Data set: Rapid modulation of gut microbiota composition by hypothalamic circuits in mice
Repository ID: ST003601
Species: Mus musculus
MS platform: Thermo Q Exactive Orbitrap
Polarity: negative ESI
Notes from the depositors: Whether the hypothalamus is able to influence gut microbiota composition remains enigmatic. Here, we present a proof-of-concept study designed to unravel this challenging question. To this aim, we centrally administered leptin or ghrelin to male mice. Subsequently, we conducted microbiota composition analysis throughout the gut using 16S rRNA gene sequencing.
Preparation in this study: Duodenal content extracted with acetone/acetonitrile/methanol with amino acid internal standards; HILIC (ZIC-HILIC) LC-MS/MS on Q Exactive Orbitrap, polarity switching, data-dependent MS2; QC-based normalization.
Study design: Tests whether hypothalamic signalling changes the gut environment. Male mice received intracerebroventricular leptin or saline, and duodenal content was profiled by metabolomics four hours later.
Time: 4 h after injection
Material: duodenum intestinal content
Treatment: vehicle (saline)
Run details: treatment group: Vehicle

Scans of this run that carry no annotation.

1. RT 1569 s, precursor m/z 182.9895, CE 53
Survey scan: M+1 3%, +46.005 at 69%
**70-100%** 68.9958
**10-30%** 112.9871

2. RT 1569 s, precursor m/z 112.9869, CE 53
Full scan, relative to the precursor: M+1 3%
**70-100%** 68.9958

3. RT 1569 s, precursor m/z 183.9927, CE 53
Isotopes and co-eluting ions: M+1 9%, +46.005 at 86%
**70-100%** 68.9958
**30-70%** 69.9992
**10-30%** 57.9757, 91.9937, 112.9870, 113.9905
**0-10%** 57.0433, 80.1158, 82.8983, 91.9887

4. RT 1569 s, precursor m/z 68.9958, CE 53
**70-100%** 52.7068, 54.9519

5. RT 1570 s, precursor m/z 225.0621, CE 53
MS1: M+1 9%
**70-100%** 61.9882
**30-70%** 87.9259, 91.9885, 104.9291
**10-30%** 51.9122, 53.9085, 91.9933, 123.9478

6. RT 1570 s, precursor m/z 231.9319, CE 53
**70-100%** 61.9883
**10-30%** 99.9269
**0-10%** 63.0553, 71.9354, 91.9897

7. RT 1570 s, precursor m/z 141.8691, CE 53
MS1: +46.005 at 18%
**70-100%** 141.8693
**30-70%** 53.5393, 54.9206, 69.3242, 80.1742, 90.0223, 120.7005, 133.7853

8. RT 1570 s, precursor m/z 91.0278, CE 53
**70-100%** 59.3654, 72.4626, 74.3311

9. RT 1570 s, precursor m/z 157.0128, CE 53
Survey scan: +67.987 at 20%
**70-100%** 89.0251
**30-70%** 71.1183, 89.2571, 91.9902, 99.6201, 112.1061
**10-30%** 61.3707

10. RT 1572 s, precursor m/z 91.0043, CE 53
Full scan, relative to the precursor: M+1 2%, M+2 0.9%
**70-100%** 59.7302, 67.0704, 67.2757, 72.8680

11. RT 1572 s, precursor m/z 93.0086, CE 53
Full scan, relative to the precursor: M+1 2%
**70-100%** 65.0146, 93.0104
**30-70%** 82.9970, 89.9737

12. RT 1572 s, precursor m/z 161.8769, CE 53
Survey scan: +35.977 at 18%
**70-100%** 143.8665, 161.8770
**30-70%** 91.9895
**10-30%** 55.9020, 68.9767, 72.8801, 91.9944

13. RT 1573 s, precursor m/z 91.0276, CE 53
**70-100%** 61.3424, 61.8553, 64.1836, 69.0754, 69.4720, 79.5876
**30-70%** 52.7751

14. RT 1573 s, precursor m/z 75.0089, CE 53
**70-100%** 75.0090
**10-30%** 52.2546, 53.3607, 65.7775, 68.5376

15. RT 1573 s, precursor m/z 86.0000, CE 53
**70-100%** 86.0002
**10-30%** 52.8713, 67.1660, 69.7248, 72.7431

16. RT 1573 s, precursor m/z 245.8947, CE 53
**70-100%** 61.9883

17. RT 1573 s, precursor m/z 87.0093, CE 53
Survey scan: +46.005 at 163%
**70-100%** 51.5009, 56.6708

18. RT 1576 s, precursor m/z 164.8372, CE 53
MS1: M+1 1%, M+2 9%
**70-100%** 164.8373
**0-10%** 59.8205, 78.9593, 80.4442, 89.3720, 97.4830, 118.8196

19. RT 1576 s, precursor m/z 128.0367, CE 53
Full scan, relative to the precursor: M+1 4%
**70-100%** 128.0367
**10-30%** 91.9888, 91.9937, 121.2502
**0-10%** 51.4583, 113.5682

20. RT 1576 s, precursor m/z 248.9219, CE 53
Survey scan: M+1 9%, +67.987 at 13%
**70-100%** 99.9268
**30-70%** 61.9884, 91.9942, 95.0902, 153.1680
**10-30%** 177.9413

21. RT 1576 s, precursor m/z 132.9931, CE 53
**70-100%** 68.9958
**30-70%** 115.0051
**10-30%** 61.0166, 71.0139, 89.9986, 91.9891

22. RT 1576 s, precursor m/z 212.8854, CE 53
**70-100%** 61.9884, 120.9003
**10-30%** 184.9040
**0-10%** 113.9691

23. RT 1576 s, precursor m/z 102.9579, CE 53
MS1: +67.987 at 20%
**70-100%** 61.9883, 65.1875, 87.4610, 99.4126
**30-70%** 51.4179, 92.5000

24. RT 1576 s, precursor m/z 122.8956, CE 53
**70-100%** 64.0398, 71.4692, 95.4167

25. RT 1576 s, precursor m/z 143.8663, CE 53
**70-100%** 51.6770, 53.2429, 89.4266, 91.9913, 93.6390

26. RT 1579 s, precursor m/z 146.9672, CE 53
**70-100%** 61.9884

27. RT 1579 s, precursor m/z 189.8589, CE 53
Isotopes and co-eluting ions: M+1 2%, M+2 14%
**70-100%** 61.9883, 143.8665
**30-70%** 161.8770
**0-10%** 189.8589

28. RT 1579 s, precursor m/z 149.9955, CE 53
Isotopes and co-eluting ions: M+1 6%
**70-100%** 149.9960
**30-70%** 50.2470, 51.8905, 53.3999, 61.2498, 67.5219, 94.9581, 111.1339, 139.4329

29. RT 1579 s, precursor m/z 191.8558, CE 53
**70-100%** 61.9883
**30-70%** 145.8638, 163.8739
**0-10%** 63.9928, 112.9505, 191.8557

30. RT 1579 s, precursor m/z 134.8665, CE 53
**70-100%** 92.0262, 134.8665
**30-70%** 65.0145
**10-30%** 89.0251, 91.9889, 91.9936
**0-10%** 62.0282, 66.0097, 133.0173

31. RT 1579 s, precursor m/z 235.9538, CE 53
**70-100%** 61.9883
**0-10%** 63.9777, 91.9935, 184.9413, 222.0767

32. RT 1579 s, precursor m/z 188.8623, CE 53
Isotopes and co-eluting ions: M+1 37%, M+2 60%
**70-100%** 61.9883
**10-30%** 124.8924, 142.8698, 160.8811
**0-10%** 62.9854, 64.9889, 90.8737, 115.1131

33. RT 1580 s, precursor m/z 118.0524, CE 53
**70-100%** 74.0251
**30-70%** 61.7391, 79.5685, 81.4614, 83.7264, 91.9910, 101.2445, 118.0529

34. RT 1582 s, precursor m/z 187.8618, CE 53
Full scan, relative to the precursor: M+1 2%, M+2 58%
**70-100%** 61.9883
**30-70%** 141.8693, 159.8799
**0-10%** 187.8620

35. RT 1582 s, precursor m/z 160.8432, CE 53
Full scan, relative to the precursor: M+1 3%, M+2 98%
**70-100%** 160.8434
**0-10%** 54.0074, 62.0061, 80.1006, 91.9904

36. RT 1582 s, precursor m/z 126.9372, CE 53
**70-100%** 82.9466
**10-30%** 54.0174, 91.9908

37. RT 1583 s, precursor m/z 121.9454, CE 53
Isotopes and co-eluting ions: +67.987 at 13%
**70-100%** 61.9883
**0-10%** 53.6279, 61.1058, 78.8056, 92.3500, 94.0307, 100.2088

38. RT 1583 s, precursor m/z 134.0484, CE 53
**70-100%** 134.0484
**30-70%** 107.0375
**10-30%** 53.5643, 92.0262

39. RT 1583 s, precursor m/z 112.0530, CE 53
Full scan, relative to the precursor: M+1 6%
**70-100%** 112.0529
**10-30%** 91.9912
**0-10%** 86.0372, 104.0587

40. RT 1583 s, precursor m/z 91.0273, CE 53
**70-100%** 52.8461, 56.3228, 58.3087, 60.0514, 61.6388, 80.4925, 85.8150

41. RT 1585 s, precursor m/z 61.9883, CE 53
**70-100%** 61.9883

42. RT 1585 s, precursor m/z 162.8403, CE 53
**70-100%** 162.8404
**10-30%** 61.9883
**0-10%** 53.5741, 65.0997, 80.0063, 101.2326, 145.2288, 150.2015

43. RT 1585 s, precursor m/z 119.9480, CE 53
**70-100%** 61.9883

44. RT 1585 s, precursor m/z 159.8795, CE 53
**70-100%** 61.9883, 141.8692, 159.8802
**10-30%** 105.4642, 138.1949
**0-10%** 79.6092

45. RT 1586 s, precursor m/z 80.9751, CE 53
**70-100%** 63.5542, 68.6880, 71.7827, 79.2675

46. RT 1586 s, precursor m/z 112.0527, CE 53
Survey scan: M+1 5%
**70-100%** 112.0531
**0-10%** 50.1992, 64.7322, 74.1458, 93.3327, 100.3819

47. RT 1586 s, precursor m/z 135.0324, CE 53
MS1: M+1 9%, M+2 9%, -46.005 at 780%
**70-100%** 92.0262
**30-70%** 65.0146, 135.0327
**10-30%** 66.0100, 89.0251, 91.9917
**0-10%** 122.9129

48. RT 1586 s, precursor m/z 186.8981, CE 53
**70-100%** 61.9883
**30-70%** 122.8957
**10-30%** 186.8996
**0-10%** 55.9620, 83.9967, 89.9319, 160.8996

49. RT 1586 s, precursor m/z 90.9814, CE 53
**70-100%** 51.1011, 72.7555, 85.8822

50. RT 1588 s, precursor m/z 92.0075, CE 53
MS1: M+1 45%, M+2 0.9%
**70-100%** 63.6472, 68.2630, 79.4503

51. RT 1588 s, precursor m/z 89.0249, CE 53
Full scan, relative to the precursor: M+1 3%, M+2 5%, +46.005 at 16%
**70-100%** 89.0251
**0-10%** 61.6880

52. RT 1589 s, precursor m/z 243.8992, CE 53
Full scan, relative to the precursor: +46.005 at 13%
**70-100%** 61.9883

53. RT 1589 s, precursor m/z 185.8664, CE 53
**70-100%** 61.9883
**30-70%** 139.8742, 157.8846
**0-10%** 51.9512, 57.9758, 73.0128, 82.1049

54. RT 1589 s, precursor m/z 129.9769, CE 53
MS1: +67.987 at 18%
**70-100%** 61.9883

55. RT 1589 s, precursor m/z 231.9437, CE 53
**70-100%** 61.9884
**10-30%** 99.9270
**0-10%** 70.2016, 91.5973, 91.9932, 120.5408

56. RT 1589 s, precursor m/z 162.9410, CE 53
**70-100%** 61.9884
**0-10%** 58.6537, 61.1782, 63.8493, 71.5997, 78.2249, 86.8584, 120.4143, 148.7881, 156.5995

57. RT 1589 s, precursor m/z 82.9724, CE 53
**70-100%** 67.6647

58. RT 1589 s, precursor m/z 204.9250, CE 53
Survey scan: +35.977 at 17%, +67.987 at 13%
**70-100%** 61.9883
**10-30%** 91.9914
**0-10%** 56.9269, 62.0918, 73.9697, 107.0419, 166.1497, 182.0928

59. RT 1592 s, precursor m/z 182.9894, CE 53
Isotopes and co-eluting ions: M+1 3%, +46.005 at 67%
**70-100%** 68.9959
**10-30%** 112.9870

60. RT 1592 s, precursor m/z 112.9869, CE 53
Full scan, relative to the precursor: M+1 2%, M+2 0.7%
**70-100%** 68.9958
